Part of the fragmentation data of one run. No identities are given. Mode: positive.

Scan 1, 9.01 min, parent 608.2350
(606.4299 370)
(605.4049 999)
(565.2726 388)
(564.0278 321)
(545.3351 308)
(538.2981 272)
(413.3577 284)
(335.0706 308)
(317.0568 549)
(282.2795 450)
(216.0128 302)
(193.9792 302)
(191.1511 278)
(159.9619 290)
(158.9633 488)
(134.9988 278)
(129.9895 290)
(100.0450 272)

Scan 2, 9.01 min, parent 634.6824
(632.4801 139)
(631.4439 183)
(627.1587 141)
(622.4376 125)
(565.1202 97)
(481.2555 106)
(319.2283 111)
(311.2961 153)
(309.2776 99)
(295.2660 97)
(294.9378 97)
(283.2549 173)
(243.9365 99)
(240.9491 97)
(226.9510 999)
(162.9409 111)
(158.9646 375)
(126.9870 123)

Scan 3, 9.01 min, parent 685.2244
(682.6321 895)
(650.9302 610)
(617.4523 752)
(598.3252 558)
(489.0454 584)
(418.2439 713)
(391.9178 571)
(390.0564 623)
(359.0258 791)
(345.9775 571)
(325.2805 558)
(324.9791 623)
(299.0619 571)
(242.9303 597)
(225.0427 999)
(167.0569 584)
(158.9624 610)
(150.9330 636)

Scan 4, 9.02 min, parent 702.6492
(671.9828 134)
(669.9855 128)
(669.4639 367)
(664.9589 131)
(565.1483 125)
(561.3604 146)
(463.3023 146)
(362.9340 201)
(323.1697 131)
(312.3036 149)
(306.1371 125)
(227.9500 122)
(226.9537 999)
(195.1034 143)
(190.9090 151)
(185.8935 169)
(158.9630 443)
(122.0959 143)

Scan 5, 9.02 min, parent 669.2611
(667.5621 267)
(666.7975 188)
(614.3702 174)
(559.3298 209)
(537.3011 205)
(367.0992 188)
(330.2059 178)
(329.2440 191)
(312.2980 363)
(311.2931 999)
(284.2714 226)
(283.2609 260)
(265.9603 178)
(243.9462 178)
(226.9508 523)
(158.9625 181)
(121.0606 202)
(109.0437 205)

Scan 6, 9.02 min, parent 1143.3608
(611.2072 492)
(575.1213 367)
(566.8862 390)
(430.9145 772)
(359.0284 476)
(356.0673 468)
(355.0627 492)
(293.0916 351)
(285.0063 445)
(283.0291 406)
(269.0005 359)
(267.0040 367)
(265.9519 484)
(243.9444 570)
(242.9241 351)
(228.9698 375)
(226.9529 999)
(135.0044 382)

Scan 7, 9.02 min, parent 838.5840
(733.9607 188)
(634.8679 168)
(561.3226 175)
(504.2496 164)
(430.9195 236)
(391.9021 161)
(379.9112 154)
(362.9291 626)
(349.8494 154)
(331.1578 157)
(311.0176 154)
(283.2568 171)
(226.9516 999)
(215.0719 178)
(200.9540 161)
(175.1212 192)
(158.9617 270)
(143.1337 161)

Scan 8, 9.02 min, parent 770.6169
(768.4941 131)
(737.9346 137)
(737.4210 137)
(728.3262 134)
(613.4136 143)
(554.8999 143)
(472.9047 158)
(362.9324 228)
(357.1486 131)
(295.1634 122)
(294.9329 137)
(255.0995 152)
(245.9362 137)
(227.9650 143)
(226.9513 999)
(198.1202 131)
(158.9641 500)
(135.9356 158)

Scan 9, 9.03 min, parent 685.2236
(682.4293 616)
(666.7615 581)
(429.0940 581)
(359.1915 674)
(357.6956 592)
(355.2793 639)
(327.2217 685)
(317.7116 592)
(300.0614 546)
(286.0074 534)
(268.9951 999)
(221.0911 662)
(184.8827 639)
(169.0435 534)
(160.9906 546)
(158.9651 778)
(129.9829 546)
(120.9884 558)

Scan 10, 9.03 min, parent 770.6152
(727.4777 133)
(498.9196 133)
(430.9194 239)
(381.1846 130)
(362.9221 165)
(346.8035 133)
(320.8554 130)
(311.0211 130)
(298.9676 133)
(294.9406 183)
(252.8760 148)
(227.9583 183)
(226.9511 999)
(214.9581 130)
(195.0034 139)
(158.9636 485)
(155.0489 127)
(107.9635 142)

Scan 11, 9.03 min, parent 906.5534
(903.6224 177)
(846.6118 138)
(712.0945 148)
(567.5025 168)
(556.6500 171)
(498.8933 243)
(430.9139 371)
(407.2179 161)
(395.8876 171)
(388.2699 200)
(362.9221 509)
(349.1194 177)
(226.9529 999)
(225.0923 164)
(158.9651 815)
(140.0644 177)
(129.9852 339)
(129.0294 184)

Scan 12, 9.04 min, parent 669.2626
(667.6457 190)
(667.4213 262)
(645.8016 244)
(579.0344 208)
(563.3709 203)
(472.3638 231)
(456.8647 199)
(428.2755 217)
(312.3008 646)
(311.2936 687)
(308.2370 221)
(283.2618 624)
(266.9739 298)
(265.9719 352)
(226.9515 999)
(158.9603 199)
(129.9888 235)
(128.9209 190)

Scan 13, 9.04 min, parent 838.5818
(836.5022 149)
(805.0010 173)
(778.3962 153)
(730.5139 156)
(596.8850 153)
(507.1139 146)
(430.9081 232)
(362.9211 680)
(336.3244 149)
(265.1170 212)
(226.9507 999)
(173.0704 146)
(162.9384 142)
(158.9630 330)
(129.9875 142)
(106.9547 208)
(100.9249 160)
(95.0855 160)

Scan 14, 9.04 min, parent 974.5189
(878.7853 303)
(672.4575 348)
(519.0786 326)
(507.1273 355)
(498.8901 903)
(430.9106 999)
(420.9019 296)
(414.3537 444)
(362.9280 674)
(320.8625 392)
(301.0153 355)
(295.1019 348)
(294.9362 599)
(252.8634 326)
(250.2623 303)
(243.9364 363)
(226.9515 910)
(158.9635 644)

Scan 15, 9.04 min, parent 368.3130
(349.3396 681)
(338.1738 787)
(337.2411 808)
(325.3253 999)
(325.2015 595)
(324.3300 638)
(312.8138 616)
(294.7259 553)
(285.2903 638)
(283.2635 829)
(277.3059 808)
(267.9960 850)
(209.8271 829)
(190.1233 956)
(163.1696 638)
(127.1127 723)
(117.0627 956)
(109.9934 681)

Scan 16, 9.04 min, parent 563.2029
(561.3953 329)
(561.3449 500)
(560.4135 315)
(507.3470 308)
(495.3418 301)
(436.9728 260)
(371.1639 274)
(354.2821 287)
(297.1602 280)
(282.2818 370)
(250.1584 335)
(245.0474 315)
(239.0959 308)
(226.9539 807)
(202.9026 376)
(197.0794 356)
(178.9158 363)
(158.9625 999)

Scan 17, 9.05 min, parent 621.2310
(619.4915 297)
(619.4184 411)
(618.4416 285)
(602.3776 325)
(577.3428 280)
(523.2270 348)
(522.2329 445)
(521.2192 633)
(336.0672 411)
(335.0657 845)
(334.0783 405)
(333.0645 999)
(318.0488 337)
(315.0538 879)
(309.3281 314)
(307.2873 274)
(237.1064 280)
(226.9495 388)

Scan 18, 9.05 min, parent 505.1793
(503.4543 872)
(503.3706 799)
(503.3154 690)
(502.3340 745)
(502.2270 890)
(491.9016 944)
(439.2557 872)
(438.2510 817)
(437.2475 690)
(387.2823 708)
(387.1961 672)
(371.1645 963)
(353.3350 817)
(292.1111 908)
(233.1264 999)
(197.7757 708)
(184.8887 690)
(143.0885 908)

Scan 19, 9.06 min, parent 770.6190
(766.4926 85)
(647.5579 83)
(519.4052 85)
(498.9098 104)
(496.2503 79)
(430.8948 119)
(362.9240 162)
(300.9738 79)
(294.9420 90)
(265.9603 81)
(253.2338 94)
(229.2861 81)
(226.9519 999)
(216.9279 112)
(173.1017 96)
(158.9623 356)
(108.0773 100)
(98.0347 87)

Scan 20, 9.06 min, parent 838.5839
(808.5285 74)
(722.5475 77)
(440.1447 79)
(439.0764 79)
(430.9138 231)
(421.6863 75)
(363.9485 90)
(362.9245 300)
(297.0059 70)
(294.9369 177)
(252.8758 93)
(251.0910 77)
(227.9655 95)
(226.9504 999)
(158.9623 275)
(158.1071 74)
(120.1448 72)
(109.0707 84)

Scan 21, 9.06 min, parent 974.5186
(970.6476 95)
(601.1717 91)
(566.8912 99)
(565.1425 97)
(547.3076 93)
(465.2267 101)
(447.8948 130)
(430.9181 323)
(366.2188 93)
(362.9247 268)
(298.1354 99)
(294.9327 101)
(227.9538 97)
(226.9499 999)
(219.0627 109)
(160.9653 91)
(158.9637 231)
(134.9998 97)

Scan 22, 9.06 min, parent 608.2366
(606.4296 542)
(606.3959 500)
(606.3065 381)
(605.4312 999)
(425.3028 483)
(420.8775 432)
(413.3374 398)
(391.2050 508)
(363.1365 457)
(343.2140 525)
(311.2950 432)
(297.2838 373)
(270.9839 364)
(230.1307 398)
(197.0822 373)
(158.9648 584)
(129.9863 847)
(107.9677 398)

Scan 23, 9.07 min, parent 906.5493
(904.7287 81)
(839.4463 65)
(828.5895 69)
(636.4586 63)
(498.9026 98)
(465.2166 73)
(447.1033 62)
(430.9153 238)
(362.9232 292)
(349.1313 114)
(313.0955 72)
(294.9409 154)
(243.9520 72)
(226.9518 999)
(218.9184 65)
(211.1120 66)
(158.9661 213)
(143.0909 73)

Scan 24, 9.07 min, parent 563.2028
(561.5016 177)
(561.3957 555)
(561.3525 368)
(560.4177 424)
(530.3804 182)
(494.1820 172)
(442.3605 242)
(431.6596 257)
(389.2117 192)
(354.1693 172)
(291.1662 177)
(282.2795 192)
(281.2939 338)
(274.3377 232)
(226.9514 999)
(207.0944 232)
(178.0410 202)
(158.9643 484)

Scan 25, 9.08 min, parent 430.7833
(428.7288 232)
(400.1521 167)
(358.1964 182)
(313.2963 118)
(312.2896 148)
(311.3240 156)
(311.2946 460)
(309.2897 152)
(286.2223 114)
(246.2734 152)
(226.9529 342)
(222.1964 125)
(201.0359 190)
(188.9971 95)
(184.8881 148)
(179.7927 190)
(158.9648 999)
(111.1172 148)

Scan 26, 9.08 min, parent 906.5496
(873.8306 97)
(636.8956 91)
(493.1119 97)
(430.9135 308)
(429.1534 121)
(364.9403 101)
(362.9287 403)
(331.1180 103)
(303.1219 91)
(295.8648 95)
(292.9144 99)
(273.1424 101)
(226.9501 999)
(226.8905 111)
(184.1528 89)
(158.9678 284)
(129.9904 113)
(100.8629 89)

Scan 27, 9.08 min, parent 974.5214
(868.7607 69)
(777.8634 72)
(498.9071 83)
(430.9105 370)
(381.3091 69)
(368.1143 69)
(362.9278 155)
(329.2419 69)
(294.9394 149)
(269.0723 86)
(265.9668 80)
(261.9057 70)
(230.9255 70)
(226.9524 999)
(216.9264 67)
(198.1006 91)
(158.9620 161)
(148.1826 74)

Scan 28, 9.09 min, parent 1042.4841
(672.8396 155)
(636.6344 169)
(634.8831 282)
(566.8782 413)
(498.9018 172)
(431.9192 379)
(430.9091 675)
(401.9417 176)
(366.3408 203)
(364.8871 172)
(362.9262 403)
(294.9457 162)
(265.9733 152)
(265.0588 145)
(227.9565 169)
(226.9521 999)
(169.9270 165)
(158.9642 289)

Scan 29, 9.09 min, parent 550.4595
(548.8452 400)
(548.3500 449)
(547.3728 420)
(516.8999 439)
(445.3586 439)
(377.1967 390)
(369.2034 400)
(298.3570 999)
(281.8651 400)
(272.1532 409)
(252.8666 390)
(242.9056 409)
(214.9873 390)
(209.9425 659)
(187.0025 530)
(162.9308 409)
(158.9692 519)
(134.1063 379)

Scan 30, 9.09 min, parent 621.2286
(619.4282 683)
(619.3700 561)
(599.2994 446)
(577.3451 338)
(577.2686 381)
(341.3545 345)
(335.0662 647)
(333.0674 755)
(317.0558 999)
(315.0580 496)
(312.2966 359)
(277.0210 352)
(251.1668 439)
(226.9497 367)
(191.1456 424)
(174.9317 402)
(162.9409 395)
(115.0558 352)

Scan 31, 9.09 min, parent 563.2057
(561.4843 218)
(561.3729 175)
(561.3601 247)
(560.4145 189)
(560.3046 339)
(496.3391 247)
(365.6783 184)
(357.1482 194)
(301.1949 155)
(294.9378 218)
(282.2762 184)
(281.2977 213)
(272.9516 175)
(226.9514 548)
(196.8504 218)
(184.9206 209)
(158.9638 999)
(135.1270 155)

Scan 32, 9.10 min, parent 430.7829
(419.0701 40)
(408.2824 228)
(390.1901 194)
(387.2309 217)
(365.0690 137)
(315.9364 51)
(312.3006 365)
(311.2926 999)
(291.2303 171)
(267.9827 320)
(226.9493 571)
(205.1140 263)
(158.9650 611)

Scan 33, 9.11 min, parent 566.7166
(565.1180 126)
(564.3743 168)
(563.3669 112)
(563.0822 152)
(532.3387 121)
(295.0912 107)
(295.0054 126)
(281.2869 138)
(228.9474 143)
(227.9541 118)
(226.9519 999)
(202.9024 132)
(193.0542 115)
(158.9616 671)
(147.9669 138)
(114.0460 104)
(111.9473 163)
(100.0210 118)

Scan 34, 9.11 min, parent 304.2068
(290.1750 382)
(290.1479 226)
(286.2421 391)
(279.0549 252)
(275.1555 356)
(271.9756 209)
(262.1437 261)
(261.1329 295)
(213.2486 487)
(212.2342 999)
(159.1095 339)

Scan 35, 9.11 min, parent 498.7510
(371.2555 100)
(365.0919 103)
(363.1664 85)
(360.1649 115)
(355.2188 112)
(352.1123 97)
(230.9240 94)
(226.9508 281)
(181.0784 61)
(162.9407 103)
(159.9693 130)
(159.8409 51)
(158.9631 999)

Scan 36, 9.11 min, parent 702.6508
(699.9833 110)
(672.4412 95)
(670.9660 100)
(670.3732 89)
(669.4583 121)
(665.8359 86)
(589.3748 123)
(565.1290 84)
(459.3118 108)
(377.2232 100)
(375.1966 87)
(363.9557 121)
(339.3419 95)
(294.9344 186)
(258.1152 99)
(247.1077 99)
(226.9516 999)
(158.9630 796)

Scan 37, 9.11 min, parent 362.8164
(360.3767 338)
(349.1718 317)
(335.1388 239)
(313.1902 267)
(304.1832 246)
(269.3005 253)
(268.2988 302)
(226.9559 999)
(187.1218 77)
(159.0367 324)
(158.9669 253)
(107.9634 359)
(106.0631 380)

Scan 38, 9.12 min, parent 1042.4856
(856.1230 177)
(771.8402 181)
(702.8552 214)
(665.3019 166)
(566.8663 221)
(499.9231 170)
(498.9007 254)
(432.9005 221)
(431.9037 173)
(430.9120 660)
(362.9297 590)
(357.2135 210)
(317.1049 203)
(294.9432 277)
(242.9269 214)
(227.9546 206)
(226.9500 999)
(158.9631 387)

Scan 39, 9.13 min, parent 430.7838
(427.3081 181)
(422.3608 154)
(406.8283 163)
(400.1838 154)
(365.1151 199)
(315.2544 203)
(313.3045 163)
(312.2931 172)
(311.2959 999)
(249.9978 154)
(226.9537 307)
(226.1266 140)
(203.0500 176)
(195.1117 167)
(161.0208 149)
(158.9658 687)
(158.8813 208)
(135.0807 176)

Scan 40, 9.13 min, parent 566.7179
(563.3714 466)
(562.6200 223)
(545.3303 146)
(532.3668 122)
(480.2953 122)
(473.3115 125)
(436.9728 115)
(294.9309 136)
(273.0962 164)
(228.9543 115)
(227.9552 115)
(226.9535 999)
(222.7544 160)
(218.7770 160)
(182.8855 139)
(161.1168 143)
(159.9619 118)
(158.9651 968)

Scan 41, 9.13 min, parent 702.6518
(699.8945 54)
(669.9674 60)
(669.4598 55)
(582.5212 60)
(493.1250 58)
(430.9734 53)
(430.9445 51)
(362.9237 108)
(347.1927 59)
(320.1089 64)
(314.2939 51)
(294.9469 60)
(250.1457 72)
(226.9508 999)
(162.0250 52)
(159.9669 51)
(158.9635 533)
(153.0455 59)

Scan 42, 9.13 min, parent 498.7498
(496.7602 140)
(458.2737 83)
(355.1142 68)
(352.0940 102)
(300.9220 122)
(288.0264 77)
(285.0146 105)
(278.0122 159)
(267.9992 94)
(252.8745 97)
(235.1821 43)
(229.0239 77)
(226.9501 324)
(184.8881 68)
(158.9609 999)
(156.9380 165)
(149.9296 83)
(128.9503 37)

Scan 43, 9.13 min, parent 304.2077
(275.0963 327)
(250.1709 299)
(240.2390 290)
(230.8770 47)
(214.7917 168)
(214.2437 392)
(212.2356 999)
(189.8133 327)
(172.1055 318)
(169.0874 280)
(148.1123 439)
(143.0691 373)
(100.8609 458)

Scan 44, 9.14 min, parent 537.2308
(534.3341 561)
(419.2335 578)
(399.2010 561)
(386.9846 999)
(369.1864 684)
(357.1424 666)
(318.7945 631)
(298.9185 596)
(282.0555 578)
(242.9582 544)
(233.0838 841)
(226.9474 754)
(221.9708 631)
(200.9512 719)
(162.9370 578)
(158.9588 771)
(129.9851 719)
(128.9521 824)

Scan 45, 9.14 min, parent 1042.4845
(966.7139 124)
(964.7595 116)
(634.8982 137)
(566.8875 214)
(498.8910 365)
(490.0757 116)
(430.9113 307)
(401.9496 127)
(365.2025 116)
(363.9425 122)
(362.9272 468)
(358.7917 127)
(301.2086 116)
(294.9357 278)
(227.9589 130)
(226.9500 999)
(158.9588 111)
(110.9326 114)

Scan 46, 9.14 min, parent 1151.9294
(1137.0289 403)
(884.5471 385)
(702.9412 421)
(631.5873 394)
(581.0810 421)
(460.9405 385)
(446.1153 368)
(430.9175 973)
(363.9295 482)
(362.9215 482)
(331.1903 368)
(297.0847 377)
(281.0525 640)
(269.9999 473)
(265.9560 394)
(242.9286 421)
(226.9527 999)
(223.0604 473)

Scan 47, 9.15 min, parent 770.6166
(768.5381 108)
(767.0161 99)
(766.9334 118)
(744.4040 95)
(430.9112 213)
(362.9345 286)
(321.0087 110)
(319.1927 106)
(294.9370 197)
(292.9621 97)
(226.9506 999)
(226.7886 93)
(197.9745 93)
(186.0889 91)
(162.8977 91)
(158.9634 305)
(128.8576 102)
(119.0457 95)

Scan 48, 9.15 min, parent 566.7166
(563.3704 271)
(532.8630 159)
(466.2071 159)
(422.9501 174)
(400.1481 147)
(379.2248 174)
(313.1870 166)
(283.2601 155)
(282.2795 163)
(227.9470 135)
(227.0241 151)
(226.9894 232)
(226.9494 937)
(223.0961 155)
(216.9821 155)
(159.9644 155)
(158.9633 999)
(158.8914 155)

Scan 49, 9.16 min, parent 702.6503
(685.0054 74)
(669.9361 65)
(669.5601 68)
(633.4373 66)
(589.3720 66)
(459.3140 90)
(459.2842 72)
(375.1917 63)
(372.1807 83)
(362.9303 89)
(347.1779 68)
(227.9566 108)
(226.9511 999)
(211.0455 75)
(210.0780 105)
(207.1287 65)
(158.9635 523)
(150.8425 74)

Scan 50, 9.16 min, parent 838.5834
(826.2817 86)
(802.4562 87)
(634.8679 86)
(609.7958 82)
(566.8836 84)
(502.8650 93)
(468.3410 80)
(431.0107 86)
(430.9150 423)
(412.1446 80)
(362.9254 268)
(279.0836 98)
(226.9537 999)
(217.8449 82)
(189.0901 95)
(158.9643 261)
(124.8942 106)
(122.1008 97)

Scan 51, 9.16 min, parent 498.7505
(496.2725 227)
(495.3020 204)
(421.2736 250)
(366.8881 210)
(365.1684 267)
(327.1353 216)
(283.2601 255)
(259.7553 221)
(229.0722 238)
(228.9517 329)
(228.0612 233)
(226.9555 624)
(216.9176 221)
(182.9690 324)
(159.0871 238)
(158.9635 999)
(135.0021 227)
(131.0698 244)

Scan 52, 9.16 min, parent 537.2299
(535.3146 654)
(513.6109 817)
(513.2862 999)
(469.3408 599)
(466.3102 654)
(430.3094 708)
(401.1839 799)
(379.7250 908)
(341.0457 599)
(308.8628 672)
(283.2702 745)
(259.0341 835)
(255.1122 763)
(236.1170 908)
(226.9468 726)
(138.1233 908)
(135.0021 599)
(129.9862 527)

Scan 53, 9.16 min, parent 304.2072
(263.1149 483)
(261.1300 549)
(213.2368 439)
(212.8651 505)
(212.2392 999)
(181.1483 340)
(151.0724 395)
(148.1148 55)

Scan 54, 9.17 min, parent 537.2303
(535.4748 347)
(529.2708 408)
(514.2958 479)
(513.9573 428)
(505.3397 489)
(498.5842 357)
(473.9561 449)
(333.8682 347)
(330.2451 367)
(326.9656 489)
(313.3344 377)
(301.1528 367)
(298.3485 357)
(282.8812 326)
(282.0751 357)
(258.1502 408)
(226.9470 469)
(158.9648 999)

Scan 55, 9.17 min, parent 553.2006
(551.6306 435)
(551.3906 398)
(551.3489 574)
(550.6226 999)
(550.3466 444)
(528.3143 453)
(527.9484 435)
(409.1835 407)
(366.9002 435)
(336.9190 407)
(311.2936 389)
(298.3411 703)
(283.2663 370)
(249.9911 379)
(200.9621 518)
(195.0447 398)
(158.9588 407)
(145.9690 398)

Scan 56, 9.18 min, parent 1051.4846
(1030.0436 55)
(572.8289 58)
(540.3724 62)
(539.4167 100)
(539.3834 180)
(538.3978 363)
(537.3909 999)
(535.3827 57)
(446.8836 57)
(430.9094 73)
(387.1093 59)
(362.9271 68)
(357.1531 55)
(338.9056 52)
(301.2081 58)
(227.9556 62)
(226.9518 93)
(172.0556 54)

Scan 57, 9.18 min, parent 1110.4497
(770.8222 142)
(702.8538 149)
(645.3908 133)
(566.8921 174)
(498.8974 319)
(472.9082 177)
(470.3300 139)
(450.8600 133)
(445.0805 149)
(430.9105 360)
(421.2197 174)
(362.9228 414)
(228.9453 221)
(226.9482 999)
(216.9230 145)
(144.9297 133)
(128.0589 133)
(121.0692 130)

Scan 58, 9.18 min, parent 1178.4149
(1059.7590 227)
(1042.7490 238)
(770.7011 227)
(654.1880 206)
(634.8748 444)
(634.7915 248)
(633.1428 206)
(538.3801 312)
(537.3920 476)
(500.8889 227)
(500.8266 238)
(430.9080 264)
(415.2897 264)
(362.9286 349)
(362.8325 211)
(284.0071 211)
(226.9489 999)
(158.9689 222)

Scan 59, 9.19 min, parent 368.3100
(366.2144 627)
(340.2002 960)
(328.8649 411)
(324.3451 509)
(324.3184 803)
(308.1595 646)
(302.7749 960)
(300.0245 529)
(292.2976 901)
(282.2757 881)
(276.2293 823)
(228.7405 451)
(218.1119 744)
(185.8877 607)
(133.1053 999)

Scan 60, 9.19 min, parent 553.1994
(551.6357 303)
(551.6009 274)
(551.3648 259)
(550.6289 999)
(370.2090 266)
(338.8250 311)
(327.2859 281)
(311.2979 303)
(298.3514 281)
(281.1132 326)
(275.1355 326)
(266.2585 407)
(246.0887 281)
(215.0890 259)
(162.9431 289)
(158.9694 296)
(121.0998 259)
(117.9557 311)

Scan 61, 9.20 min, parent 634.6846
(632.5770 187)
(632.4719 176)
(587.7872 164)
(563.3793 172)
(499.4645 191)
(487.5712 187)
(395.2812 172)
(362.9234 183)
(352.3586 176)
(350.3142 187)
(312.1342 183)
(264.9189 168)
(251.7438 164)
(239.1047 156)
(230.9250 203)
(227.9586 172)
(226.9489 999)
(158.9628 472)

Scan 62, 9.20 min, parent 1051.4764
(540.3907 58)
(539.3936 155)
(538.3947 292)
(537.3915 999)
(535.4747 58)
(486.8243 71)
(430.9108 122)
(364.3542 53)
(362.9386 60)
(358.1279 69)
(343.1359 58)
(335.3499 60)
(308.8797 53)
(306.8915 103)
(242.9239 56)
(233.9228 53)
(226.9489 102)
(175.0287 57)

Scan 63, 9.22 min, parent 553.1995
(551.6249 999)
(551.4216 409)
(551.3889 197)
(551.3408 370)
(551.1132 220)
(550.6217 244)
(545.9531 150)
(545.9159 252)
(528.6260 142)
(527.9581 260)
(382.2615 440)
(353.0243 244)
(308.0132 228)
(298.3552 283)
(255.2297 401)
(133.0940 291)
(118.9631 236)
(117.9555 409)

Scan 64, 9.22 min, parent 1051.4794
(606.7864 54)
(542.4106 81)
(540.3994 52)
(539.3947 180)
(538.3950 294)
(537.3945 999)
(523.5543 55)
(510.8719 56)
(467.0537 59)
(430.8947 58)
(399.7180 52)
(362.9390 59)
(362.9125 59)
(353.4096 59)
(332.8003 52)
(308.8835 51)
(242.9209 55)
(226.9481 68)

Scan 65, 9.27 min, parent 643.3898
(640.4209 479)
(533.3360 469)
(459.1901 398)
(373.3001 377)
(365.7617 500)
(365.1301 347)
(319.9931 377)
(313.2925 408)
(298.2762 398)
(283.2545 642)
(280.8333 357)
(238.9142 489)
(236.9372 459)
(232.1064 326)
(171.0116 999)
(153.0011 367)
(137.0027 428)
(121.0164 958)

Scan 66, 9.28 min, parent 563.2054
(561.3973 395)
(561.3276 430)
(554.1872 58)
(486.8338 325)
(481.3513 337)
(460.4790 430)
(443.8181 569)
(414.1630 337)
(389.2547 511)
(320.8653 313)
(302.7891 337)
(291.9408 302)
(288.8578 209)
(281.2988 581)
(260.8437 511)
(226.9517 999)
(204.0609 232)
(158.9565 360)

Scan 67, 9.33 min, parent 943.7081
(939.4011 179)
(787.4938 157)
(761.6218 186)
(745.5862 157)
(707.5959 149)
(620.6893 276)
(601.7558 246)
(599.2635 276)
(590.7000 239)
(582.7551 358)
(540.8763 142)
(414.8551 306)
(354.6671 246)
(304.8109 164)
(252.8690 268)
(226.9558 999)
(226.9348 216)
(161.0230 276)

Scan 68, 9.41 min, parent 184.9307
(155.0685 336)
(153.0551 353)
(148.9781 388)
(142.0640 353)
(138.9218 456)
(132.9401 353)
(132.0604 439)
(130.9518 422)
(126.9663 999)
(120.9444 474)
(118.9674 568)
(116.9704 534)
(116.9484 405)
(115.9647 388)
(114.9623 405)
(113.1296 413)
(101.9527 422)
(98.9636 637)

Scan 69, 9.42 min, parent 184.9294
(182.0974 442)
(171.0962 306)
(156.9478 333)
(155.9742 380)
(141.9812 306)
(138.9546 279)
(130.9502 428)
(128.9649 517)
(126.9690 279)
(119.9723 360)
(118.9636 510)
(116.9722 999)
(115.9668 320)
(113.9312 272)
(101.9501 306)
(100.9347 272)
(98.9604 258)
(97.9675 401)

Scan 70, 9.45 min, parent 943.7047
(918.9575 728)
(901.9744 457)
(853.4286 305)
(841.7300 779)
(793.9250 660)
(759.7783 559)
(759.5807 999)
(709.6630 812)
(616.9717 457)
(571.2249 389)
(485.8501 559)
(474.7972 643)
(465.8154 491)
(461.8419 457)
(222.9442 322)
(204.0919 830)
(158.9589 660)
(140.9182 677)

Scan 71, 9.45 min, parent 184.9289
(173.0360 396)
(156.0614 379)
(145.0783 413)
(133.9748 336)
(128.9637 500)
(126.9697 482)
(118.9651 525)
(117.9600 379)
(116.9731 689)
(116.9484 327)
(114.9582 491)
(113.9737 362)
(110.9409 422)
(100.9567 344)
(100.9333 319)
(98.9629 999)
(97.9872 431)
(97.9636 517)

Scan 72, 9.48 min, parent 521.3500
(458.1921 386)
(453.9587 405)
(451.9679 434)
(443.9224 509)
(434.8362 434)
(405.3037 415)
(395.4752 481)
(389.1639 641)
(369.8683 434)
(357.1004 386)
(344.8044 386)
(331.2912 519)
(318.9184 415)
(276.8946 415)
(264.0453 443)
(208.9570 999)
(123.0746 537)
(115.9669 368)

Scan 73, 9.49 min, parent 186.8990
(178.9209 376)
(171.0807 455)
(164.9028 406)
(149.9612 504)
(136.9444 445)
(128.9411 326)
(128.0612 445)
(126.9698 475)
(120.9641 406)
(118.9619 386)
(117.9318 435)
(116.9733 781)
(104.9204 574)
(100.9287 356)
(98.9600 999)
(97.9953 406)
(96.9361 455)
(95.9958 455)

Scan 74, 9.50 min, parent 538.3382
(493.7832 585)
(439.9269 524)
(426.7935 560)
(425.1750 682)
(405.8048 792)
(395.9821 536)
(395.4860 999)
(387.7871 548)
(383.8193 524)
(331.3275 524)
(323.8029 597)
(316.8706 585)
(306.1958 609)
(249.8968 573)
(191.9579 573)
(160.9904 597)
(150.9666 585)
(95.0194 548)

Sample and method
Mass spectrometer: maXis
Run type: standard
Material: natural product library compound MLS001158986
Method: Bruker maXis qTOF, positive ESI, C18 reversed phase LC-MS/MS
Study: NIH Natural Products Library
Accession: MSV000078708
